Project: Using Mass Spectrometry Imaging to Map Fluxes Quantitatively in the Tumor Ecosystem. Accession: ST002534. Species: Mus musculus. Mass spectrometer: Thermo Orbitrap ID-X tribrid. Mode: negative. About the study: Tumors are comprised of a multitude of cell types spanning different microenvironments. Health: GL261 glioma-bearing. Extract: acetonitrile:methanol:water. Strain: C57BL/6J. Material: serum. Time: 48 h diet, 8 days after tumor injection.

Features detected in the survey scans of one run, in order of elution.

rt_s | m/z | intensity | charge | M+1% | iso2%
814 | 438.849 | 3.2e4 | - | - | -
814 | 144.975 | 2.6e4 | - | - | -
814 | 460.831 | 2.1e4 | - | - | -
814 | 636.796 | 2.0e4 | - | - | -
814 | 658.777 | 9.9e3 | - | - | -
814 | 544.814 | 8.1e3 | - | - | -
814 | 78.960 | 7.7e3 | - | - | -
814 | 196.944 | 3.7e3 | - | - | -
814 | 94.983 | 3.4e3 | - | - | -
814 | 205.832 | 3.1e3 | - | - | -
814 | 114.936 | 2.9e3 | - | - | -
814 | 440.824 | 2.8e3 | - | - | -
816 | 399.849 | 1.5e4 | - | - | -
816 | 346.867 | 1.4e4 | - | - | -
816 | 388.859 | 1.2e4 | - | - | -
816 | 156.951 | 1.0e4 | - | - | -
816 | 156.951 | 8.9e3 | - | - | -
816 | 505.814 | 8.4e3 | - | - | -
816 | 366.863 | 8.0e3 | - | - | -
816 | 335.876 | 7.8e3 | - | - | -
816 | 78.961 | 6.4e3 | - | - | -
816 | 377.867 | 5.8e3 | - | - | -
816 | 672.760 | 4.7e3 | - | - | -
816 | 441.840 | 4.5e3 | - | - | -
816 | 92.036 | 4.5e3 | - | - | -
816 | 196.942 | 4.0e3 | - | - | -
816 | 92.022 | 3.8e3 | - | - | -
816 | 128.036 | 3.2e3 | - | - | -
818 | 452.832 | 1.1e4 | - | - | -
818 | 419.846 | 4.4e3 | - | - | -
821 | 236.931 | 5.1e4 | - | - | -
821 | 218.921 | 3.7e4 | - | - | -
821 | 182.988 | 1.1e4 | - | - | -
823 | 324.885 | 6.5e4 | - | - | -
823 | 298.906 | 5.3e4 | - | - | -
823 | 264.929 | 3.4e3 | - | - | -
825 | 364.878 | 7.7e4 | - | - | -
825 | 228.924 | 2.0e4 | - | - | -
825 | 286.908 | 3.4e3 | - | - | -
827 | 393.864 | 8.0e4 | - | - | -
827 | 430.850 | 7.0e4 | - | - | -
827 | 228.926 | 3.1e4 | - | - | -
827 | 642.780 | 2.5e4 | - | - | -
827 | 294.897 | 1.7e4 | - | - | -
827 | 162.956 | 1.2e4 | - | - | -
827 | 287.902 | 1.0e4 | - | - | -
827 | 627.789 | 8.7e3 | - | - | -
827 | 347.899 | 8.0e3 | - | - | -
827 | 278.941 | 8.0e3 | - | - | -
827 | 188.932 | 7.6e3 | - | - | -
827 | 264.926 | 6.3e3 | - | - | -
827 | 163.965 | 5.8e3 | - | - | -
827 | 744.745 | 5.7e3 | - | - | -
827 | 105.937 | 5.6e3 | - | - | -
827 | 367.867 | 5.3e3 | - | - | -
827 | 318.892 | 5.1e3 | - | - | -
827 | 280.895 | 4.6e3 | - | - | -
827 | 188.930 | 3.5e3 | - | - | -
827 | 377.911 | 3.1e3 | - | - | -
829 | 140.978 | 1.2e5 | - | - | -
829 | 190.955 | 5.4e4 | - | - | -
829 | 665.780 | 4.6e4 | 1 | 7 | -
829 | 250.940 | 3.1e4 | - | - | -
829 | 400.854 | 2.7e4 | - | - | -
829 | 189.943 | 2.7e4 | - | - | -
829 | 228.938 | 2.7e4 | - | - | -
829 | 244.963 | 2.6e4 | - | - | -
829 | 256.929 | 2.3e4 | - | - | -
829 | 334.907 | 2.0e4 | - | - | -
829 | 268.917 | 2.0e4 | - | - | -
829 | 163.963 | 1.7e4 | - | - | -
829 | 167.961 | 1.7e4 | - | - | -
829 | 522.865 | 1.7e4 | - | - | -
829 | 295.408 | 1.6e4 | - | - | -
829 | 268.933 | 1.6e4 | - | - | -
829 | 168.973 | 1.6e4 | - | - | -
829 | 347.874 | 1.5e4 | - | - | -
829 | 181.009 | 1.4e4 | - | - | -
829 | 537.834 | 1.4e4 | - | - | -
829 | 400.849 | 1.4e4 | - | - | -
829 | 142.996 | 1.4e4 | - | - | -
829 | 334.882 | 1.4e4 | - | - | -
829 | 144.979 | 1.3e4 | - | - | -
829 | 664.761 | 1.1e4 | - | - | -
829 | 294.892 | 1.1e4 | - | - | -
829 | 228.943 | 1.0e4 | - | - | -
829 | 268.915 | 9.6e3 | - | - | -
829 | 588.837 | 9.6e3 | - | - | -
829 | 315.402 | 8.7e3 | - | - | -
829 | 666.283 | 8.5e3 | - | - | -
829 | 242.947 | 8.4e3 | - | - | -
829 | 362.880 | 8.4e3 | - | - | -
829 | 162.967 | 8.2e3 | - | - | -
829 | 280.924 | 7.6e3 | - | - | -
829 | 560.317 | 7.6e3 | 2 | 70 | -
829 | 719.264 | 7.2e3 | - | - | -
829 | 294.919 | 6.8e3 | - | - | -
829 | 674.799 | 6.5e3 | - | - | -
829 | 334.916 | 6.3e3 | - | - | -
829 | 414.871 | 6.1e3 | - | - | -
